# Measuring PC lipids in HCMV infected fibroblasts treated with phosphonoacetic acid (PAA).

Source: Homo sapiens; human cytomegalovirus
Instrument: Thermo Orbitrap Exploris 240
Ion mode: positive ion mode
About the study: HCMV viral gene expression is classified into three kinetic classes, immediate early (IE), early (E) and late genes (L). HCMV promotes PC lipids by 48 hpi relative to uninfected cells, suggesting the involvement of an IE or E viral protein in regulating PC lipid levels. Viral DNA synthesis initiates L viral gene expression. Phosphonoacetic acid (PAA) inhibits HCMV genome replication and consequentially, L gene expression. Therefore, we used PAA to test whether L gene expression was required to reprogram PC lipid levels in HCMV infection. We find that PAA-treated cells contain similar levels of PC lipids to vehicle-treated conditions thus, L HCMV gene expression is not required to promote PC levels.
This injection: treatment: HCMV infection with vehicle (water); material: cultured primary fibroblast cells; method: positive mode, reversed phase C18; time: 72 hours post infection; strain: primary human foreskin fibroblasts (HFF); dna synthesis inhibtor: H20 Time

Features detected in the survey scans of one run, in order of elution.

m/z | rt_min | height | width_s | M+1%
778.4486 | 1.49 | 1.3e5 | 22 | -
241.2219 | 1.49 | 6.2e4 | 26 | -
312.7823 | 1.50 | 7.5e4 | 23 | -
767.5763 | 1.52 | 3.4e5 | 20 | -
755.6686 | 1.52 | 2.5e5 | 22 | -
766.6149 | 1.52 | 1.6e5 | 22 | -
747.7548 | 1.52 | 1.6e5 | 17 | -
239.2248 | 1.52 | 1.5e5 | 46 | -
954.3217 | 1.52 | 8.6e4 | 17 | -
316.7764 | 1.52 | 8.2e4 | 26 | -
751.7491 | 1.52 | 7.0e4 | 20 | -
762.6210 | 1.54 | 3.4e5 | 22 | -
772.5317 | 1.54 | 3.1e5 | 20 | -
765.5793 | 1.54 | 2.9e5 | 21 | -
782.4425 | 1.54 | 2.9e5 | 23 | 16
764.6180 | 1.54 | 2.8e5 | 22 | -
769.5734 | 1.54 | 2.5e5 | 20 | -
774.5285 | 1.54 | 2.5e5 | 18 | -
752.7102 | 1.54 | 2.4e5 | 20 | -
754.7071 | 1.54 | 2.4e5 | 16 | -
779.4843 | 1.54 | 2.2e5 | 22 | -
220.1180 | 1.54 | 2.0e5 | 11 | 11
761.6597 | 1.54 | 1.6e5 | 21 | -
776.5258 | 1.54 | 1.6e5 | 21 | -
758.6269 | 1.54 | 1.5e5 | 21 | -
768.5377 | 1.54 | 1.5e5 | 16 | -
1308.0647 | 1.54 | 1.4e5 | 18 | -
771.5702 | 1.54 | 1.4e5 | 23 | -
781.4811 | 1.54 | 1.4e5 | 20 | -
490.6521 | 1.54 | 1.3e5 | 26 | -
842.3982 | 1.54 | 1.3e5 | 15 | -
838.4042 | 1.54 | 1.1e5 | 15 | -
960.3121 | 1.54 | 1.1e5 | 13 | -
749.7519 | 1.54 | 1.1e5 | 22 | -
1312.0596 | 1.54 | 1.1e5 | 15 | -
488.6551 | 1.54 | 1.0e5 | 27 | -
783.4776 | 1.54 | 8.8e4 | 7 | -
778.5228 | 1.54 | 8.5e4 | 17 | -
844.3953 | 1.54 | 8.0e4 | 19 | -
768.6121 | 1.54 | 7.1e4 | 22 | -
742.7994 | 1.54 | 7.1e4 | 22 | -
1014.2773 | 1.54 | 6.5e4 | 19 | -
1288.2439 | 1.54 | 6.4e4 | 15 | -
757.6655 | 1.55 | 3.0e5 | 22 | -
770.5346 | 1.55 | 2.6e5 | 20 | -
775.4900 | 1.55 | 2.2e5 | 22 | -
750.7132 | 1.55 | 2.1e5 | 22 | -
958.3153 | 1.55 | 1.4e5 | 14 | -
956.3186 | 1.55 | 1.3e5 | 14 | -
773.4930 | 1.55 | 1.3e5 | 20 | -
1305.1072 | 1.55 | 1.0e5 | 11 | -
902.3535 | 1.55 | 9.5e4 | 13 | -
1296.1569 | 1.55 | 8.4e4 | 14 | -
1016.2739 | 1.55 | 8.4e4 | 12 | -
1304.0702 | 1.55 | 8.0e4 | 16 | -
1314.0559 | 1.55 | 6.1e4 | 15 | -
1018.2709 | 1.55 | 6.0e4 | 14 | -
759.6626 | 1.57 | 2.7e5 | 22 | -
254.8237 | 1.57 | 1.9e5 | 32 | -
786.4368 | 1.57 | 1.5e5 | 23 | -
753.6714 | 1.57 | 1.5e5 | 22 | -
432.6937 | 1.57 | 1.5e5 | 27 | -
840.4009 | 1.57 | 1.4e5 | 16 | -
374.7351 | 1.57 | 1.3e5 | 30 | -
1295.1952 | 1.57 | 9.9e4 | 8 | -
896.3626 | 1.57 | 8.2e4 | 18 | -
434.6907 | 1.57 | 7.7e4 | 24 | -
546.6139 | 1.57 | 6.8e4 | 23 | -
1278.3326 | 1.57 | 6.4e4 | 17 | -
740.8021 | 1.57 | 6.3e4 | 18 | -
430.6966 | 1.58 | 1.6e5 | 26 | -
745.7577 | 1.58 | 1.4e5 | 20 | -
258.8177 | 1.58 | 1.3e5 | 28 | -
898.3598 | 1.58 | 1.3e5 | 16 | -
370.7409 | 1.58 | 1.1e5 | 26 | -
314.7794 | 1.58 | 1.1e5 | 27 | -
1303.1096 | 1.58 | 8.8e4 | 11 | -
962.3092 | 1.58 | 6.0e4 | 16 | -
777.4870 | 1.60 | 3.1e5 | 20 | -
780.4454 | 1.60 | 2.9e5 | 19 | 13
760.6238 | 1.60 | 2.8e5 | 22 | -
763.5823 | 1.60 | 1.5e5 | 21 | -
1310.0615 | 1.60 | 1.2e5 | 17 | -
900.3570 | 1.60 | 9.4e4 | 17 | -
1293.1979 | 1.60 | 8.9e4 | 14 | -
1300.1514 | 1.60 | 8.6e4 | 10 | -
1301.1130 | 1.60 | 8.2e4 | 10 | -
788.4335 | 1.60 | 8.1e4 | 23 | -
1286.2457 | 1.60 | 6.6e4 | 14 | -
1292.2373 | 1.60 | 6.6e4 | 16 | -
1285.2850 | 1.60 | 6.5e4 | 19 | -
335.1060 | 1.62 | 3.9e5 | 26 | 18
372.7380 | 1.62 | 1.7e5 | 27 | -
756.7043 | 1.62 | 1.3e5 | 20 | -
1306.0678 | 1.62 | 1.2e5 | 15 | -
795.4581 | 1.62 | 1.1e5 | 22 | -
748.7160 | 1.62 | 1.0e5 | 19 | -
1291.2009 | 1.62 | 9.0e4 | 14 | -
376.7321 | 1.62 | 8.1e4 | 17 | -
1298.1536 | 1.62 | 8.1e4 | 17 | -
